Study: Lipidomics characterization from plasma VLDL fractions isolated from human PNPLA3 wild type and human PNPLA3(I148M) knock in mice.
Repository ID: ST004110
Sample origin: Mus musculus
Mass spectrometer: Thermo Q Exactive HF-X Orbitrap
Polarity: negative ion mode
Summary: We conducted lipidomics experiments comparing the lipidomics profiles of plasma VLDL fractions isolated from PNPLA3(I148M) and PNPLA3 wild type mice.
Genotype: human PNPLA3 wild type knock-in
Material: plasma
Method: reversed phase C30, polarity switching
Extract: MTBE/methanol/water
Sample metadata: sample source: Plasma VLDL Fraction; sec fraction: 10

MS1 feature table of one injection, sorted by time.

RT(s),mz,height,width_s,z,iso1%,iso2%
995,793.6299,6.3e4,16,-,-,-
995,550.9452,6.3e4,10,-,-,-
996,358.0868,8.3e4,10,-,-,-
996,762.6026,6.4e4,13,-,-,-
996,372.9018,6.0e4,9,-,-,-
997,466.9449,7.8e4,11,-,-,-
997,610.8430,6.6e4,13,-,-,-
997,428.1011,5.5e4,9,-,-,-
998,497.4590,7.4e4,11,-,-,-
998,346.9973,6.3e4,5,-,-,-
998,556.5018,5.7e4,11,-,-,-
999,719.5870,1.0e5,15,-,-,-
999,301.1154,9.2e4,15,-,-,-
999,288.9365,8.5e4,32,-,-,-
1000,247.7948,8.0e4,22,-,-,-
1001,709.6478,1.1e5,60,-,-,-
1001,525.4901,6.4e4,7,-,-,-
1001,611.5614,5.9e4,23,-,-,-
1001,249.1204,9.8e4,11,-,-,-
1001,329.1586,9.3e4,18,-,-,-
1001,425.4005,9.1e4,14,-,-,-
1001,208.0726,8.2e4,28,-,-,-
1002,317.0968,1.0e5,91,-,-,-
1002,414.1249,9.3e4,20,-,-,-
1002,245.9890,9.1e4,58,-,-,-
1002,540.8581,8.8e4,53,-,-,-
1002,208.0494,7.2e4,26,-,-,-
1002,306.9194,6.1e4,11,-,-,-
1002,454.4352,5.6e4,9,-,-,-
1003,455.4112,1.1e5,35,-,-,-
1003,315.0820,8.0e4,38,-,-,-
1004,218.0781,1.1e5,18,-,-,-
1004,372.1272,8.6e4,33,-,-,-
1005,439.8889,7.5e4,13,-,-,-
1005,743.5952,7.2e4,9,-,-,-
1005,358.0867,6.5e4,8,-,-,-
1006,346.9973,9.4e4,12,-,-,-
1006,287.0695,9.2e4,46,-,-,-
1006,249.1173,8.4e4,11,-,-,-
1006,640.8102,7.6e4,11,-,-,-
1007,590.8983,5.5e4,4,-,-,-
1008,249.9639,1.8e5,16,-,-,-
1008,259.9361,1.2e5,84,-,-,-
1008,231.0484,9.3e4,37,-,-,-
1008,652.8290,8.7e4,33,-,-,-
1008,616.8708,6.4e4,18,-,-,-
1008,537.5265,7.6e4,14,-,-,-
1008,534.9314,5.4e4,8,-,-,-
1009,798.6073,1.2e5,30,-,-,-
1009,339.9045,9.8e4,12,-,-,-
1009,552.9427,9.5e4,33,-,-,-
1010,500.9065,8.0e4,17,-,-,-
1010,642.8071,7.9e4,15,-,-,-
1010,485.4203,6.0e4,16,-,-,-
1011,528.4699,8.7e4,26,-,-,-
1011,288.9364,7.5e4,26,-,-,-
1011,482.4662,6.1e4,7,-,-,-
1012,770.9610,7.5e4,27,-,-,-
1012,266.9104,6.0e4,6,-,-,-
1012,772.9572,5.9e4,7,-,-,-
1013,249.2141,1.0e5,18,-,-,-
1013,225.8970,6.8e4,11,-,-,-
1013,203.0601,6.1e4,6,-,-,-
1014,250.1604,9.3e4,5,-,-,-
1015,249.9638,1.6e5,5,-,-,-
1015,756.9457,9.2e4,41,-,-,-
1015,248.8269,9.1e4,34,-,-,-
1015,357.1156,9.0e4,9,-,-,-
1015,290.1195,8.6e4,70,-,-,-
1015,468.4512,8.1e4,26,-,-,-
1015,840.9461,8.0e4,16,-,-,-
1015,654.8259,1.2e5,40,-,-,-
1015,690.9560,9.0e4,5,-,-,-
1015,582.8822,7.2e4,9,-,-,-
1015,241.0948,6.1e4,4,-,-,-
1017,550.9451,8.5e4,25,-,-,-
1018,262.9897,9.0e4,18,-,-,-
1020,455.1518,9.3e4,49,-,-,-
1020,567.5364,7.7e4,18,-,-,-
1020,301.5259,7.0e4,14,-,-,-
1020,300.0817,6.9e4,7,-,-,-
1021,231.1102,9.4e4,47,-,-,-
1021,399.9602,7.0e4,20,-,-,-
1022,248.9369,1.6e5,16,-,-,-
1022,232.9320,1.2e5,36,-,-,-
1022,857.6765,1.0e5,10,-,-,-
1022,540.8580,9.2e4,20,-,-,-
1022,472.9367,5.8e4,10,-,-,-
1022,239.0671,5.0e4,7,-,-,-
1023,224.9449,1.5e5,20,-,-,-
1023,247.9823,1.2e5,15,-,-,-
1023,582.9091,9.2e4,23,-,-,-
1023,239.9029,9.1e4,23,-,-,-
1023,235.9192,8.6e4,20,-,-,-
1023,209.9265,8.4e4,9,-,-,-
1023,244.1066,5.4e4,9,-,-,-
1023,250.1601,8.1e4,30,-,-,-
1023,230.0976,7.6e4,11,-,-,-
1024,329.1584,1.1e5,41,-,-,-
1024,731.6213,9.7e4,18,-,-,-
